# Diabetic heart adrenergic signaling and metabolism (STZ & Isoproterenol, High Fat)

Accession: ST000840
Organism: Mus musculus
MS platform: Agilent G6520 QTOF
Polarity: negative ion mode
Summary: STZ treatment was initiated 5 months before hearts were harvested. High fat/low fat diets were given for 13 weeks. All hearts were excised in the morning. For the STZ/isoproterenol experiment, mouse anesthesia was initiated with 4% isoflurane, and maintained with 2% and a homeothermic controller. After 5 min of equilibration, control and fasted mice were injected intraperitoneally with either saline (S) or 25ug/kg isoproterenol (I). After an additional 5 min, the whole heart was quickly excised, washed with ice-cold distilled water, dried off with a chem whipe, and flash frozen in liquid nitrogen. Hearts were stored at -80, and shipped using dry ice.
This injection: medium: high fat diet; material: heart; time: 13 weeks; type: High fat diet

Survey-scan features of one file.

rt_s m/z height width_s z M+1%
135 733.526 3.6e3 15 - -
135 604.509 1.2e3 6 - -
135 827.557 1.0e3 14 1 70
135 1018.195 9.1e2 11 1 72
135 829.542 8.5e2 11 - -
136 753.530 2.4e3 16 - -
136 1159.961 1.9e3 17 - -
136 751.545 1.8e3 13 - -
136 357.100 1.5e3 22 - -
136 712.553 1.5e3 14 - -
136 938.963 1.3e3 21 - -
136 696.554 1.1e3 10 - -
136 495.379 9.7e2 12 - -
136 310.269 8.7e2 7 - -
137 687.565 3.8e3 7 1 51
137 695.505 1.4e3 5 - -
137 735.534 1.3e3 13 1 67
137 421.204 1.2e3 11 - -
137 691.496 1.2e3 7 - -
137 993.924 9.1e2 13 - -
137 819.591 8.6e2 5 - -
137 716.561 8.6e2 9 - -
138 116.923 4.7e3 13 1 12
138 841.941 3.9e3 16 1 22
138 136.885 2.7e3 12 - -
138 991.925 2.4e3 16 - -
138 239.052 2.0e3 11 - -
138 759.539 1.6e3 13 - -
138 515.134 1.6e3 11 - -
138 755.524 1.5e3 13 - -
138 185.014 1.4e3 14 - -
138 698.569 1.4e3 6 - -
138 752.544 1.4e3 15 - -
138 663.474 1.4e3 9 - -
138 691.954 1.2e3 21 - -
138 135.888 1.1e3 12 - -
138 739.565 1.0e3 11 - -
138 615.876 9.6e2 10 - -
138 745.904 9.3e2 12 - -
138 463.181 9.0e2 14 - -
138 517.132 8.9e2 7 - -
139 661.481 2.9e3 4 - -
139 1112.956 2.1e3 22 1 26
139 713.553 1.8e3 16 - -
139 1121.988 1.7e3 23 - -
139 688.557 1.7e3 7 - -
139 395.081 1.6e3 9 - -
139 449.321 1.2e3 8 - -
139 1009.975 1.1e3 22 - -
139 465.194 9.9e2 9 - -
139 278.053 9.1e2 13 - -
139 699.553 8.9e2 6 - -
140 93.030 3.9e3 8 - -
140 321.064 3.7e3 7 1 30
140 711.544 3.2e3 12 - -
140 709.531 2.8e3 15 1 58
140 613.881 1.1e3 18 - -
140 359.105 1.1e3 7 - -
140 877.922 9.1e2 12 - -
140 889.939 8.6e2 12 - -
141 357.096 4.4e3 5 - -
141 640.526 4.2e3 9 - -
141 278.164 3.9e3 6 - -
141 635.188 2.7e3 16 1 57
141 519.095 1.7e3 7 - -
142 205.028 2.2e3 4 - -
142 617.346 2.1e3 3 - -
142 146.075 2.0e3 6 - -
142 217.110 1.1e3 7 - -
143 612.312 3.2e3 4 - -
143 1048.549 2.9e3 5 - -
143 646.592 2.7e3 6 1 56
143 329.237 2.5e3 5 - -
143 331.254 2.3e3 8 - -
143 1038.558 2.2e3 4 - -
143 1062.563 2.2e3 4 - -
143 544.303 1.9e3 9 - -
143 305.236 1.4e3 10 - -
143 727.528 1.3e3 7 - -
144 564.342 4.1e3 6 - -
144 297.233 3.8e3 5 - -
144 990.557 3.8e3 6 1 64
144 484.242 3.7e3 6 - -
144 550.296 3.6e3 7 - -
144 518.306 3.5e3 7 - -
144 489.211 3.2e3 7 - -
144 1002.555 3.2e3 6 - -
144 576.311 3.1e3 8 - -
144 1024.545 2.9e3 5 - -
144 551.293 2.7e3 5 - -
144 1000.545 2.6e3 6 1 59
144 485.249 2.4e3 11 - -
144 624.317 2.0e3 6 - -
144 543.304 2.0e3 7 - -
144 253.207 1.9e3 6 - -
144 472.197 1.9e3 6 - -
144 1016.569 1.9e3 5 - -
144 794.548 1.8e3 6 - -
144 766.514 1.7e3 9 1 55
144 749.510 1.7e3 7 - -
144 594.341 1.6e3 10 - -
144 295.218 1.5e3 6 - -
144 1014.556 1.5e3 5 - -
144 776.552 1.5e3 5 - -
144 271.090 1.5e3 10 - -
144 588.317 1.5e3 5 - -
144 125.027 1.4e3 12 - -
144 446.181 1.4e3 6 - -
144 698.496 1.3e3 6 - -
144 778.562 1.3e3 11 - -
144 145.008 1.3e3 6 - -
144 642.332 1.2e3 6 - -
144 655.352 1.2e3 5 - -
144 471.219 1.1e3 7 - -
144 802.561 1.1e3 5 - -
145 224.060 3.9e3 9 - -
145 520.322 3.8e3 8 - -
145 1018.584 3.7e3 7 1 53
145 980.569 3.7e3 4 - -
145 952.541 3.3e3 7 1 63
145 788.519 3.3e3 7 1 47
145 774.523 2.3e3 8 - -
145 954.554 2.2e3 8 1 60
145 760.504 1.8e3 5 - -
145 966.554 1.8e3 7 1 62
145 994.585 1.7e3 6 1 53
145 724.507 1.6e3 8 - -
145 1129.666 1.5e3 7 - -
145 746.491 1.4e3 7 - -
145 407.203 1.3e3 6 - -
145 78.955 1.1e3 9 - -
145 916.566 1.0e3 7 - -
145 845.642 9.8e2 5 - -
145 449.251 8.7e2 6 - -
145 334.044 8.4e2 11 - -
146 468.235 4.7e3 9 1 30
146 241.073 4.5e3 9 - -
146 928.540 3.6e3 8 1 42
146 479.285 3.6e3 9 - -
146 570.329 3.1e3 9 1 36
146 284.257 3.1e3 10 - -
146 526.297 2.4e3 7 - -
146 957.574 2.3e3 6 - -
146 419.244 2.3e3 7 - -
146 423.238 2.3e3 7 - -
146 242.071 2.2e3 10 - -
146 1052.620 2.1e3 8 - -
146 944.574 2.0e3 7 1 51
146 817.615 1.8e3 7 - -
146 942.564 1.4e3 6 1 63
146 678.330 1.4e3 10 - -
146 982.581 1.2e3 6 - -
146 1061.676 9.5e2 5 - -
147 958.586 4.9e3 7 1 53
147 1025.600 4.2e3 9 1 67
147 930.556 4.2e3 9 1 54
147 492.295 4.0e3 7 1 36
147 596.365 3.3e3 8 - -
147 918.559 3.2e3 7 - -
147 124.995 2.9e3 8 - -
147 544.309 1.9e3 8 - -
147 970.585 1.8e3 7 1 59
147 972.598 1.7e3 8 1 50
147 451.265 1.7e3 9 - -
147 664.356 1.6e3 7 - -
147 636.335 1.6e3 8 - -
147 818.596 1.2e3 4 - -
147 750.530 1.1e3 7 - -
147 633.349 1.1e3 7 - -
147 452.261 1.0e3 6 - -
147 503.274 9.1e2 8 - -
147 986.616 8.8e2 5 - -
147 243.186 8.7e2 5 - -
148 974.617 3.6e3 7 1 71
148 296.071 2.9e3 8 - -
148 356.091 2.6e3 8 - -
148 332.047 2.6e3 11 - -
148 591.295 1.8e3 6 - -
149 634.364 4.9e3 8 1 39
149 587.341 1.4e3 9 - -
150 431.203 2.5e3 6 1 32
150 516.294 2.0e3 4 - -
150 215.156 1.5e3 5 - -
150 473.247 1.2e3 9 - -
150 572.318 1.0e3 7 - -
151 495.210 3.2e3 7 - -
151 467.178 2.0e3 8 - -
151 521.225 1.4e3 8 - -
151 794.927 8.6e2 12 - -
152 136.885 1.2e3 18 - -
152 227.059 1.2e3 14 - -
152 766.410 9.7e2 12 - -
152 530.949 8.8e2 7 - -
152 844.923 8.6e2 8 - -
153 263.034 1.9e3 8 - -
153 581.942 9.7e2 20 - -
153 132.993 9.2e2 12 - -
154 263.036 1.4e3 7 - -
154 856.508 9.8e2 24 1 49
154 465.117 9.5e2 11 - -
155 187.126 1.5e3 7 - -
155 154.940 1.5e3 55 - -
155 766.506 8.5e2 8 - -
156 248.964 1.0e3 11 - -
156 116.957 9.4e2 22 - -
157 255.078 1.7e3 16 - -
157 191.065 1.6e3 23 - -
157 519.099 9.2e2 23 - -
157 820.528 8.7e2 13 - -
157 637.190 8.7e2 28 - -
158 172.950 2.3e3 67 - -
158 498.913 1.4e3 5 - -
159 265.033 2.2e3 20 - -
159 794.543 1.3e3 5 - -
161 848.473 4.0e3 19 1 47
161 168.974 1.2e3 14 - -
161 852.486 1.0e3 21 1 44
161 215.024 9.8e2 12 - -
161 230.978 9.0e2 12 - -
162 301.009 2.9e3 15 - -
162 538.279 1.5e3 7 - -
162 411.094 1.4e3 16 - -
162 248.962 1.2e3 26 - -
162 794.529 1.2e3 17 - -
163 112.044 3.1e3 28 - -
163 282.028 3.1e3 23 - -
163 514.278 2.9e3 11 1 28
163 630.341 9.1e2 6 - -
164 303.009 1.4e3 12 - -
164 854.495 9.9e2 23 1 55
164 492.291 9.9e2 8 - -
164 283.097 9.6e2 8 - -
165 304.051 2.1e3 34 - -
165 322.982 1.4e3 14 - -
165 810.471 1.3e3 18 - -
165 307.074 1.2e3 27 - -
165 658.559 1.0e3 18 - -
165 375.118 8.7e2 10 - -
165 593.351 8.6e2 22 - -
166 401.087 3.6e3 19 1 23
166 400.091 9.4e2 21 - -
167 1034.578 1.1e3 17 1 69
168 200.048 3.2e3 27 - -
168 152.029 1.5e3 28 - -
169 110.020 4.9e3 32 - -
169 640.176 1.9e3 9 1 30
169 289.052 1.4e3 63 - -
169 579.238 1.0e3 13 - -
169 518.131 8.6e2 10 - -
170 598.193 3.2e3 11 - -
170 599.211 2.4e3 62 - -
170 600.204 2.4e3 13 - -
170 495.102 1.8e3 20 - -
170 794.514 1.2e3 17 - -
170 146.020 1.2e3 46 - -
170 1091.564 8.7e2 8 1 76
171 606.264 2.8e3 10 - -
171 1087.487 1.3e3 11 1 74
171 327.101 9.3e2 17 - -
171 620.579 9.2e2 22 1 49
172 1019.578 1.4e3 15 1 61
172 465.123 1.0e3 10 - -
172 768.324 9.4e2 12 - -
172 790.309 9.3e2 16 - -
172 495.308 8.5e2 13 - -
173 473.267 4.7e3 8 - -
173 1047.527 3.6e3 9 1 50
173 578.236 3.0e3 7 - -
173 236.020 9.4e2 13 - -
173 309.210 8.4e2 10 - -
174 560.224 2.9e3 13 1 35
174 331.253 1.9e3 19 - -
174 479.161 1.3e3 11 - -
174 607.266 1.1e3 9 - -
174 559.224 1.1e3 16 - -
174 1009.971 8.6e2 21 - -
175 214.040 2.8e3 19 - -
175 474.263 2.1e3 8 - -
175 946.485 1.3e3 7 - -
175 968.466 1.3e3 7 1 60
175 409.234 8.8e2 13 - -
176 987.555 3.4e3 9 1 60
176 266.079 3.3e3 29 - -
176 1023.516 1.2e3 10 1 59
177 326.098 4.9e3 29 - -
177 558.221 3.1e3 19 - -
177 300.189 2.4e3 10 1 24
177 179.173 1.3e3 9 - -
177 141.010 1.2e3 76 - -
177 985.541 1.1e3 7 1 52
177 177.156 8.5e2 11 - -
178 321.198 3.5e3 9 1 22
178 140.010 2.5e3 16 - -
178 351.208 2.4e3 8 - -
178 395.235 2.4e3 9 - -
178 963.556 2.1e3 5 1 51
178 498.244 1.7e3 16 - -
178 298.172 9.7e2 9 - -
179 977.535 4.1e3 10 1 56
179 439.264 1.8e3 9 - -
179 989.567 1.8e3 12 1 56
180 337.193 4.6e3 8 1 20
180 979.548 3.8e3 11 - -
180 381.219 3.6e3 9 1 20
180 520.242 1.5e3 16 - -
180 458.249 1.4e3 15 - -
180 484.277 1.0e3 13 - -
180 680.330 9.8e2 13 - -
181 412.952 4.0e3 8 - -
181 241.063 3.5e3 14 - -
181 483.298 2.8e3 10 - -
181 915.555 2.4e3 10 1 50
181 937.540 2.1e3 12 1 42
181 469.266 1.7e3 6 - -
181 965.564 1.3e3 13 1 59
181 932.560 1.3e3 11 - -
181 913.538 1.0e3 8 1 43
181 886.530 8.6e2 34 - -
182 450.266 4.6e3 15 - -
182 957.566 4.1e3 11 1 50
182 474.246 3.2e3 14 - -
182 953.534 2.1e3 12 1 50
182 534.228 1.7e3 16 - -
182 168.981 1.7e3 10 - -
182 434.253 8.6e2 14 - -
183 506.307 3.3e3 21 1 30
183 323.178 3.2e3 8 - -
183 955.546 2.6e3 13 - -
183 941.569 1.9e3 11 1 49
183 939.551 1.8e3 16 1 59
183 724.359 1.5e3 12 1 44
183 377.224 1.3e3 10 - -
183 465.119 1.3e3 6 - -
183 490.311 1.2e3 24 - -
183 552.202 1.1e3 17 - -
183 274.173 9.5e2 9 - -
183 303.056 8.7e2 13 - -
184 917.571 4.1e3 12 1 53
184 367.208 2.8e3 9 - -
184 943.585 2.8e3 12 1 53
184 931.553 2.6e3 10 - -
184 494.227 2.2e3 13 - -
184 455.262 1.9e3 8 - -
184 411.226 1.6e3 8 - -
184 889.536 1.3e3 12 - -
184 929.544 1.1e3 11 1 63
184 496.224 9.6e2 12 - -
184 552.208 9.4e2 9 - -
185 945.599 3.0e3 14 1 62
185 223.077 1.7e3 19 - -
185 485.265 1.1e3 15 - -
185 309.264 1.1e3 32 - -
185 905.533 1.0e3 11 - -
185 499.272 8.7e2 11 - -
185 815.469 8.5e2 8 - -
186 536.233 4.0e3 16 1 49
186 983.573 3.5e3 15 1 46
186 510.219 3.5e3 17 - -
186 441.237 2.2e3 10 - -
186 709.353 2.2e3 9 1 48
186 562.292 2.0e3 19 - -
186 451.269 1.5e3 7 - -
186 435.199 1.1e3 11 - -
186 578.294 1.1e3 13 - -
186 620.582 1.0e3 11 - -
186 999.539 9.7e2 9 1 61
186 967.580 9.7e2 15 1 65
186 1162.689 9.2e2 12 1 71
187 397.213 3.2e3 9 1 26
187 554.227 2.2e3 18 - -
187 140.005 2.0e3 11 - -
187 512.216 1.7e3 7 - -
187 318.968 1.6e3 7 - -
187 518.256 1.3e3 13 - -
187 542.265 1.1e3 18 - -
187 1136.678 1.0e3 13 1 69
188 1164.705 1.6e3 14 - -
188 281.145 9.8e2 6 - -
189 582.354 1.8e3 28 - -
189 598.204 1.1e3 13 - -
189 486.278 1.1e3 26 - -
189 431.098 9.5e2 41 - -
189 604.301 8.7e2 16 - -
190 841.477 4.8e3 11 1 54
190 248.964 1.1e3 27 - -
191 168.059 2.2e3 31 - -
191 512.221 1.5e3 17 - -
191 1165.713 1.1e3 15 1 40
191 407.147 1.0e3 31 - -
191 509.203 9.6e2 6 - -
191 936.547 9.3e2 26 - -
191 511.223 9.3e2 17 - -
191 479.164 9.0e2 5 - -
192 287.150 4.7e3 32 - -
192 107.030 1.1e3 22 - -
192 1186.115 1.0e3 9 - -
192 786.483 9.5e2 14 1 61
193 263.106 1.8e3 21 - -
193 637.192 9.4e2 17 - -
194 289.128 2.0e3 27 - -
